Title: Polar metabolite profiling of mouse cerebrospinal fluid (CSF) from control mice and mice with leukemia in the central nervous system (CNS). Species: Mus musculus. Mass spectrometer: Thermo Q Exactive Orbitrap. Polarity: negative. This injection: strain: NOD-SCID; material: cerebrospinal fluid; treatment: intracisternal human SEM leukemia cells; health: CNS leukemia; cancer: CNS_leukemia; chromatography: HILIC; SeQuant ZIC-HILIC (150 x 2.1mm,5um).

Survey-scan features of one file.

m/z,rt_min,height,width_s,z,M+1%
132.030,8.25,6.3e5,43,-,-
127.021,8.25,5.4e5,11,-,-
394.081,8.28,2.9e6,19,-,-
82.030,8.28,2.4e6,38,-,-
542.046,8.28,1.6e6,13,-,-
81.046,8.28,1.3e6,37,-,-
141.019,8.28,8.5e5,14,-,-
292.057,8.28,7.0e5,13,-,-
89.007,8.28,5.6e5,11,-,-
352.094,8.28,5.2e5,11,-,-
390.077,8.28,4.4e5,3,-,-
353.090,8.30,1.8e6,14,-,-
287.052,8.30,4.9e5,24,-,-
86.025,8.30,4.3e6,32,-,-
123.056,8.30,2.2e6,75,-,-
126.020,8.30,1.9e6,46,-,-
259.985,8.30,1.2e6,4,-,-
157.037,8.30,8.7e5,11,-,-
393.082,8.30,7.9e5,15,-,-
259.977,8.30,7.7e5,2,-,-
73.030,8.30,6.9e5,16,-,-
258.985,8.30,6.8e5,3,-,-
138.986,8.30,6.2e5,10,-,-
395.084,8.30,5.3e5,22,-,-
386.095,8.30,5.2e5,10,-,-
181.062,8.30,5.0e5,35,-,-
170.046,8.30,4.1e5,6,-,-
409.080,8.30,4.0e5,5,-,-
261.073,8.32,7.0e5,16,-,-
174.013,8.33,1.0e6,30,-,-
292.076,8.33,5.9e5,19,-,-
325.095,8.33,5.9e5,6,-,-
174.077,8.33,4.4e5,14,-,-
304.068,8.33,4.1e5,13,-,-
271.960,8.35,7.4e5,9,-,-
269.962,8.35,6.3e5,10,-,-
291.072,8.36,4.0e6,21,-,-
197.003,8.36,7.1e5,41,-,-
136.994,8.36,5.3e5,8,-,-
182.075,8.36,4.1e5,6,-,-
335.076,8.36,4.0e5,8,-,-
249.062,8.38,1.2e6,17,-,-
181.072,8.38,4.3e6,17,-,-
374.074,8.38,7.0e5,9,-,-
181.992,8.38,6.3e5,8,-,-
142.917,8.38,6.2e5,6,-,-
407.084,8.38,5.9e5,24,-,-
250.046,8.38,5.9e5,7,-,-
166.051,8.38,5.2e5,16,-,-
184.025,8.38,5.0e5,6,-,-
205.036,8.38,4.6e5,6,-,-
239.020,8.38,4.1e5,13,-,-
413.094,8.38,4.1e5,12,-,-
154.999,8.41,5.2e6,32,-,-
219.051,8.41,4.0e6,10,-,-
373.070,8.41,3.3e6,8,-,-
345.075,8.41,3.3e6,7,-,-
78.919,8.41,2.8e6,14,-,-
80.917,8.41,2.7e6,17,-,-
157.062,8.41,1.9e6,10,-,-
121.041,8.41,1.5e6,43,-,-
282.976,8.41,1.1e6,7,-,-
292.068,8.41,1.0e6,27,-,-
273.062,8.41,1.0e6,17,-,-
403.111,8.41,1.0e6,7,-,-
280.978,8.41,8.8e5,8,-,-
375.086,8.41,8.7e5,5,-,-
344.079,8.41,8.5e5,7,-,-
217.049,8.41,8.1e5,10,-,-
248.046,8.41,8.1e5,11,-,-
255.233,8.41,4.1e5,5,-,-
357.047,8.41,4.1e5,13,-,-
259.985,8.44,4.6e6,5,-,-
109.041,8.44,3.5e6,13,-,-
364.992,8.44,2.7e6,3,-,-
276.988,8.44,1.6e6,5,-,-
285.025,8.44,1.0e6,9,-,-
203.056,8.44,1.0e6,8,-,-
202.049,8.44,7.6e5,8,-,-
154.051,8.44,6.4e5,13,-,-
183.041,8.44,5.6e5,6,-,-
401.036,8.44,5.5e5,8,-,-
411.068,8.44,4.7e5,5,-,-
403.053,8.44,4.3e5,6,-,-
295.048,8.44,4.2e5,8,-,-
245.044,8.45,1.3e6,11,-,-
387.068,8.45,5.3e5,10,-,-
211.002,8.46,2.5e6,13,-,-
242.951,8.46,1.9e6,8,-,-
244.949,8.46,1.4e6,5,-,-
311.069,8.46,1.1e6,12,1,27
293.069,8.46,7.9e5,11,-,-
139.051,8.46,7.7e5,17,-,-
179.056,8.46,7.6e5,19,-,-
224.763,8.46,7.5e5,11,-,-
220.767,8.46,5.9e5,8,-,-
310.057,8.46,5.7e5,8,-,-
241.036,8.46,5.0e5,6,-,-
356.055,8.46,4.3e5,5,-,-
374.113,8.46,4.3e5,14,-,-
